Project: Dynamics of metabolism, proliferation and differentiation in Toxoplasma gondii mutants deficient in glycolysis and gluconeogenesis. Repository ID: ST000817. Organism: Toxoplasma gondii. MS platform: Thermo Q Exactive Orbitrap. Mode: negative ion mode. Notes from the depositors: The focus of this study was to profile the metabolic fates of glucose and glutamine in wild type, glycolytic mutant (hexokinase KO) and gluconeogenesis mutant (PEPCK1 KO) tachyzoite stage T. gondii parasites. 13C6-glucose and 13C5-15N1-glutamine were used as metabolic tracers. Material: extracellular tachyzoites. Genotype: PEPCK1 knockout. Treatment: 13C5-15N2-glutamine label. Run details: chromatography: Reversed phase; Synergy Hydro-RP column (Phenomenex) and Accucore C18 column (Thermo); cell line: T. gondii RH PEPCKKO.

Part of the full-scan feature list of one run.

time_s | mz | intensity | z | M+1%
59 | 649.016 | 1.3e5 | - | -
59 | 932.938 | 1.3e5 | - | -
59 | 973.083 | 1.2e5 | - | -
59 | 259.022 | 1.2e5 | - | -
59 | 556.873 | 1.1e5 | - | -
59 | 196.946 | 9.5e4 | - | -
59 | 232.934 | 8.7e4 | - | -
59 | 790.944 | 8.2e4 | - | -
59 | 371.097 | 7.3e4 | - | -
59 | 620.844 | 6.8e4 | - | -
59 | 926.919 | 6.5e4 | - | -
59 | 270.890 | 6.4e4 | - | -
59 | 769.121 | 2.4e5 | - | -
59 | 300.048 | 1.3e5 | - | -
59 | 772.958 | 1.0e5 | - | -
59 | 328.985 | 1.0e5 | - | -
59 | 157.010 | 8.2e4 | - | -
59 | 782.829 | 7.2e4 | - | -
60 | 164.946 | 2.8e5 | - | -
60 | 444.890 | 2.7e5 | - | -
60 | 770.961 | 2.7e5 | - | -
60 | 646.856 | 2.5e5 | - | -
60 | 128.958 | 2.5e5 | - | -
60 | 232.944 | 2.5e5 | - | -
60 | 356.034 | 2.2e5 | - | -
60 | 512.878 | 2.1e5 | - | -
60 | 526.855 | 2.1e5 | - | -
60 | 357.040 | 2.0e5 | - | -
60 | 322.913 | 2.0e5 | - | -
60 | 436.876 | 1.8e5 | - | -
60 | 594.842 | 1.8e5 | - | -
60 | 424.022 | 1.7e5 | - | -
60 | 420.899 | 1.6e5 | - | -
60 | 504.864 | 1.6e5 | - | -
60 | 640.840 | 1.4e5 | - | -
60 | 207.998 | 1.2e5 | - | -
60 | 333.059 | 9.2e4 | - | -
60 | 624.863 | 8.3e4 | - | -
60 | 490.884 | 8.2e4 | - | -
60 | 390.902 | 7.7e4 | - | -
60 | 284.924 | 3.5e5 | - | -
60 | 390.880 | 3.2e5 | - | -
60 | 458.867 | 3.1e5 | - | -
60 | 691.104 | 3.1e5 | - | -
60 | 692.946 | 3.0e5 | - | -
60 | 568.996 | 2.9e5 | - | -
60 | 368.889 | 2.9e5 | - | -
60 | 634.150 | 2.8e5 | - | -
60 | 568.840 | 2.8e5 | - | -
60 | 626.955 | 2.7e5 | - | -
60 | 514.985 | 2.6e5 | - | -
60 | 582.973 | 2.5e5 | - | -
60 | 300.902 | 2.4e5 | - | -
60 | 254.926 | 2.4e5 | - | -
60 | 636.985 | 2.3e5 | - | -
60 | 354.909 | 2.3e5 | - | -
60 | 694.942 | 2.1e5 | - | -
60 | 260.998 | 1.9e5 | - | -
60 | 286.921 | 1.6e5 | - | -
60 | 131.081 | 1.5e5 | - | -
60 | 324.890 | 1.4e5 | - | -
60 | 302.898 | 1.4e5 | - | -
60 | 545.005 | 1.3e5 | - | -
60 | 411.203 | 1.3e5 | - | -
60 | 392.877 | 1.1e5 | - | -
60 | 639.093 | 1.0e5 | - | -
60 | 409.030 | 9.9e4 | - | -
60 | 367.038 | 9.0e4 | - | -
60 | 624.958 | 3.6e5 | - | -
60 | 446.998 | 3.5e5 | - | -
60 | 322.893 | 3.2e5 | - | -
60 | 623.118 | 3.1e5 | - | -
60 | 502.849 | 2.5e5 | - | -
60 | 492.821 | 2.5e5 | - | -
60 | 254.905 | 2.2e5 | - | -
60 | 218.933 | 2.0e5 | - | -
60 | 244.888 | 2.0e5 | - | -
60 | 625.115 | 1.8e5 | - | -
60 | 448.838 | 1.6e5 | - | -
60 | 560.808 | 1.6e5 | - | -
60 | 684.913 | 1.5e5 | - | -
60 | 450.835 | 1.4e5 | - | -
60 | 358.860 | 1.3e5 | - | -
60 | 259.120 | 1.3e5 | - | -
60 | 752.901 | 1.3e5 | - | -
60 | 312.875 | 1.1e5 | - | -
60 | 477.017 | 9.8e4 | - | -
60 | 538.099 | 6.6e4 | - | -
61 | 558.968 | 3.2e5 | - | -
61 | 346.006 | 2.9e5 | - | -
61 | 616.926 | 2.7e5 | - | -
61 | 606.898 | 2.7e5 | - | -
61 | 380.851 | 2.6e5 | - | -
61 | 490.824 | 2.5e5 | - | -
61 | 231.062 | 2.3e5 | - | -
61 | 614.929 | 2.3e5 | - | -
61 | 413.993 | 1.9e5 | - | -
61 | 300.884 | 1.6e5 | - | -
61 | 550.779 | 1.5e5 | - | -
61 | 508.794 | 1.4e5 | - | -
61 | 574.942 | 1.4e5 | - | -
61 | 344.880 | 1.3e5 | - | -
61 | 448.996 | 1.2e5 | - | -
61 | 506.797 | 1.1e5 | - | -
61 | 635.143 | 9.2e4 | - | -
61 | 370.843 | 9.0e4 | - | -
61 | 494.818 | 8.1e4 | - | -
61 | 244.897 | 2.3e5 | - | -
61 | 312.885 | 1.6e5 | - | -
61 | 342.883 | 1.5e5 | - | -
61 | 302.856 | 1.4e5 | - | -
61 | 572.945 | 1.4e5 | - | -
61 | 276.893 | 1.4e5 | - | -
61 | 212.020 | 1.3e5 | - | -
61 | 630.903 | 1.2e5 | - | -
61 | 672.888 | 1.1e5 | - | -
61 | 742.872 | 9.2e4 | - | -
61 | 542.747 | 9.1e4 | - | -
61 | 266.053 | 7.7e4 | - | -
61 | 150.946 | 2.7e5 | - | -
61 | 474.760 | 2.3e5 | - | -
61 | 674.885 | 2.3e5 | - | -
61 | 213.085 | 2.2e5 | - | -
61 | 482.792 | 2.2e5 | - | -
61 | 480.795 | 2.1e5 | - | -
61 | 166.923 | 2.0e5 | - | -
61 | 428.781 | 1.9e5 | - | -
61 | 232.896 | 1.8e5 | - | -
61 | 138.920 | 1.7e5 | - | -
61 | 405.961 | 1.4e5 | - | -
61 | 546.695 | 1.4e5 | - | -
61 | 498.766 | 1.3e5 | - | -
61 | 782.770 | 1.3e5 | - | -
61 | 732.843 | 1.2e5 | - | -
61 | 304.853 | 9.4e4 | - | -
61 | 424.833 | 3.4e5 | - | -
61 | 312.864 | 3.4e5 | - | -
61 | 412.807 | 2.7e5 | - | -
61 | 433.185 | 2.6e5 | - | -
61 | 841.213 | 2.4e5 | - | -
61 | 406.772 | 2.1e5 | - | -
61 | 416.801 | 2.0e5 | - | -
61 | 438.809 | 1.7e5 | - | -
61 | 548.128 | 1.7e5 | - | -
61 | 440.807 | 1.6e5 | - | -
61 | 382.848 | 1.6e5 | - | -
61 | 470.766 | 1.5e5 | - | -
61 | 717.107 | 1.4e5 | - | -
61 | 484.789 | 1.4e5 | - | -
61 | 506.954 | 1.3e5 | - | -
61 | 893.226 | 1.3e5 | - | -
61 | 463.920 | 1.3e5 | - | -
61 | 530.722 | 1.3e5 | - | -
61 | 501.172 | 1.2e5 | - | -
61 | 290.873 | 1.1e5 | - | -
61 | 236.889 | 1.0e5 | - | -
61 | 120.953 | 1.0e5 | - | -
61 | 666.853 | 9.9e4 | - | -
61 | 489.986 | 8.7e4 | - | -
62 | 540.907 | 3.3e5 | - | -
62 | 348.814 | 3.2e5 | - | -
62 | 773.227 | 3.1e5 | - | -
62 | 314.861 | 2.7e5 | - | -
62 | 472.763 | 2.6e5 | - | -
62 | 381.008 | 2.2e5 | - | -
62 | 421.999 | 2.0e5 | - | -
62 | 464.731 | 2.0e5 | - | -
62 | 664.856 | 1.8e5 | - | -
62 | 246.873 | 1.8e5 | - | -
62 | 422.747 | 1.7e5 | - | -
62 | 274.895 | 1.7e5 | - | -
62 | 496.769 | 1.4e5 | - | -
62 | 432.775 | 1.3e5 | - | -
62 | 522.690 | 1.3e5 | - | -
62 | 520.693 | 1.2e5 | - | -
62 | 722.814 | 1.2e5 | - | -
62 | 214.883 | 1.2e5 | - | -
62 | 676.881 | 1.1e5 | - | -
62 | 780.773 | 1.1e5 | - | -
62 | 244.876 | 2.2e5 | - | -
62 | 420.749 | 2.2e5 | - | -
62 | 234.848 | 2.1e5 | - | -
62 | 364.788 | 2.0e5 | - | -
62 | 358.843 | 1.9e5 | - | -
62 | 462.734 | 1.9e5 | - | -
62 | 222.915 | 1.9e5 | - | -
62 | 396.744 | 1.8e5 | - | -
62 | 154.897 | 1.7e5 | - | -
62 | 564.913 | 1.6e5 | - | -
62 | 393.935 | 1.6e5 | - | -
62 | 350.765 | 1.4e5 | - | -
62 | 374.817 | 1.2e5 | - | -
62 | 120.926 | 1.1e5 | - | -
62 | 528.725 | 1.0e5 | - | -
62 | 486.740 | 9.9e4 | - | -
62 | 362.791 | 2.9e5 | - | -
62 | 370.822 | 2.6e5 | - | -
62 | 504.957 | 2.1e5 | - | -
62 | 446.119 | 2.0e5 | - | -
62 | 540.751 | 1.4e5 | - | -
